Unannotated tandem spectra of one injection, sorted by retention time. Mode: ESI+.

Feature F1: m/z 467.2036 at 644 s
VERY STRONG	311.0886	355.0783	467.2030
STRONG	198.9639	242.9536

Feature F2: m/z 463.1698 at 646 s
VERY STRONG	435.1480
STRONG	397.1129	417.1378	440.1532	458.1657
MEDIUM	109.1005	381.1197

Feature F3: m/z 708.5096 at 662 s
VERY STRONG	495.2641	551.3235
STRONG	607.3931
MEDIUM	98.0070	133.9682	253.8927	439.2009	655.4496

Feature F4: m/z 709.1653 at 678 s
VERY STRONG	709.1655
WEAK	50.0350	57.9917	61.9370	64.0101	64.9525	65.9867	103.0925	119.8853	182.0072	210.9341	242.1772	249.3027	270.9297	431.5219	503.7440	508.8988	535.6631	638.3983	638.5090	645.6033

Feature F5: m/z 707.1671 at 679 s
VERY STRONG	707.1667
MEDIUM	123.0402	423.1910	519.3575	533.3730
WEAK	66.0879	95.0846	113.9633	123.1623	181.0827	181.8668	193.1835	211.0933	238.7406	307.6744	309.9129	597.2496	604.9399

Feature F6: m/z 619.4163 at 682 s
VERY STRONG	619.4201
STRONG	489.3518
MEDIUM	123.0413	153.0521	181.0822	349.1623	363.1769	439.3407	447.3062	461.3198	467.3691	545.4540
WEAK	61.9731	66.9439	94.9639	109.8968	112.8488	195.0987	235.8206	277.1627	295.3389	321.2375	326.2069	375.3197	425.3177	461.3836	499.4487	568.0438	568.3283

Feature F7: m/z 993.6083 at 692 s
VERY STRONG	993.6061
MEDIUM	201.1098	313.2358	481.2755	535.3203	681.3677	735.4182
WEAK	65.0213	126.1409	142.1233	145.8417	151.0684	246.7872	288.8354	339.7063	651.3908	760.2289	913.4857	951.1705

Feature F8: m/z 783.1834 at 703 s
VERY STRONG	782.1846	783.1828
WEAK	783.3058	783.3622

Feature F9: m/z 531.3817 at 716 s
VERY STRONG	531.3853
STRONG	463.1872
WEAK	67.0995	386.1822	481.1914

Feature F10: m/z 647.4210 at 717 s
VERY STRONG	535.2943	647.4179
STRONG	591.3578
MEDIUM	479.2325
WEAK	74.0933	92.8794	104.0478	153.0517	276.7912	310.1401	326.0897	383.8639	385.1768	421.4582	423.1710	473.7179	593.9328

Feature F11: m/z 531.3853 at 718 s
VERY STRONG	531.3859
STRONG	463.1877
WEAK	79.0135	149.9970	150.8047	329.7453	459.4051	481.1946	504.2123

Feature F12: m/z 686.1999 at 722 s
VERY STRONG	359.0268	360.0270	361.0248
STRONG	91.0568	167.0547	225.0425	239.0941	241.0906	299.0607	301.0577	355.0691	356.0679	357.0671
MEDIUM	114.0735	149.0449	168.0559	169.0526	221.0849	226.0431	227.0219	227.0387	240.0936	268.9801	285.0076	286.0108	287.0074	300.0626	305.0197	342.0186	419.9939	420.9919	429.0862	430.0887	431.0845

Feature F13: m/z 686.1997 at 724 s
VERY STRONG	239.0945	359.0268	360.0280	361.0251
STRONG	91.0569	167.0548	225.0418	241.0905	299.0595	355.0685	356.0697	357.0654
MEDIUM	114.0728	149.0442	168.0553	169.0519	192.7753	221.0842	223.0639	226.0429	227.0220	227.0418	240.0952	248.8432	268.9768	269.9838	285.0097	300.0636	301.0580	303.0189	304.0189	341.0157	418.9944	420.9914	431.0861

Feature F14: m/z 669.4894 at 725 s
VERY STRONG	669.4835
STRONG	283.2615	312.2965
MEDIUM	95.9175	128.9380	134.9925	155.8302	157.8252	157.8460	158.9370	172.9832	176.1768	192.7943	239.7607	247.9417	273.0861	284.2660	308.9257	327.7542	339.8623	373.2578	462.6618	560.7260	568.4758

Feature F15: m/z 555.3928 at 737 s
VERY STRONG	314.1835	315.1759
STRONG	313.1798	555.3861
MEDIUM	206.2553	226.8075	263.1980	264.2020	442.2620

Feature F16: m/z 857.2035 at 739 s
VERY STRONG	857.2017
WEAK	120.8756	124.9402	287.7670	337.1591	430.4099	544.0432	635.1407	642.1453	722.6538

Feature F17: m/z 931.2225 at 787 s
VERY STRONG	931.2201
WEAK	50.9874	61.9299	69.9137	69.9171	179.8677	185.0238	197.2347	212.0281	227.2366	283.2620	292.0518	309.2744	315.1370	332.8495	359.0295	372.4095	388.6541	590.1526	616.0743	714.2584	817.7534

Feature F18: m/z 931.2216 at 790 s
VERY STRONG	931.2205
WEAK	53.9953	109.9543	192.0035	199.0928	209.1907	363.4145	370.1306	440.1877	442.9758	446.5214	598.8451	700.4985	837.8624	838.3000	916.1797	929.2311

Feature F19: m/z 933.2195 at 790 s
VERY STRONG	933.2204
WEAK	56.9573	82.0889	85.0887	93.9660	95.9839	106.9820	147.0526	185.0259	252.2251	332.6741	361.9921	505.1808	526.4840	724.2615	766.0884	862.7784

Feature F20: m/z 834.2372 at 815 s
VERY STRONG	167.0548	239.0942	299.0606	355.0684	357.0666
STRONG	91.0568	149.0444	221.0831	225.0427	240.0948	241.0903	285.0075	300.0616	301.0584	356.0690	359.0262	360.0264	361.0242
MEDIUM	73.0469	168.0558	169.0513	226.0430	227.0212	286.9872	303.0191	344.9756	345.9754	346.9721	373.0804	374.0793	375.0764	415.0335	416.0361	417.0326	419.9941	420.9916

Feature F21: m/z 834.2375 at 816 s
VERY STRONG	167.0549	239.0942	299.0606	355.0689	357.0667
STRONG	91.0569	149.0445	225.0419	240.0950	241.0910	285.0081	300.0609	301.0584	356.0690	359.0276	360.0273	361.0251	373.0782
MEDIUM	168.0555	169.0508	221.0828	227.0206	227.0405	268.9762	286.0078	303.0182	304.0190	344.9736	346.9736	374.0793	375.0768	415.0358	416.0323	417.0325	418.9899	420.9903

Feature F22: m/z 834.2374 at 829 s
VERY STRONG	167.0548	239.0942	299.0604	355.0685	357.0669
STRONG	91.0569	149.0440	221.0834	225.0420	240.0938	241.0904	285.0074	300.0614	301.0583	356.0688	359.0269	360.0274	361.0250	373.0784
MEDIUM	168.0545	227.0197	227.0394	268.9760	281.0491	286.9869	303.0188	344.9744	345.9748	346.9702	374.0782	375.0762	415.0323	416.0331	417.0318	418.9954	420.9899

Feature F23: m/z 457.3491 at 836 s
VERY STRONG	457.3513
STRONG	268.0614
MEDIUM	227.9249	269.0634	309.0875	310.0894	332.9921	333.9950
WEAK	53.9335	65.9683	67.0585	90.9761	93.0237	116.9548	178.0879	188.0745	228.9203	250.9400	281.1657	358.4326

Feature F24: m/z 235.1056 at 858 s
VERY STRONG	235.1058
STRONG	111.0531	151.0385
WEAK	226.8940

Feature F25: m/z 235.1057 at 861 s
VERY STRONG	235.1060
STRONG	111.0532	151.0386

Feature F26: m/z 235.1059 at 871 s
VERY STRONG	235.1060
STRONG	111.0532	151.0386

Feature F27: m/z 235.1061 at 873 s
VERY STRONG	235.1060
STRONG	111.0532	151.0386

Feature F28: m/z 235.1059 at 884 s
VERY STRONG	235.1059
STRONG	111.0532	151.0385

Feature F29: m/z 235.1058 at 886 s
VERY STRONG	235.1059
STRONG	111.0533	151.0386

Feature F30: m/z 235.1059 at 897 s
VERY STRONG	235.1057
STRONG	111.0531	151.0385

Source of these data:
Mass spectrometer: LTQ Orbitrap Elite
Run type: standard
Material: sea spray aerosol on filter
Project: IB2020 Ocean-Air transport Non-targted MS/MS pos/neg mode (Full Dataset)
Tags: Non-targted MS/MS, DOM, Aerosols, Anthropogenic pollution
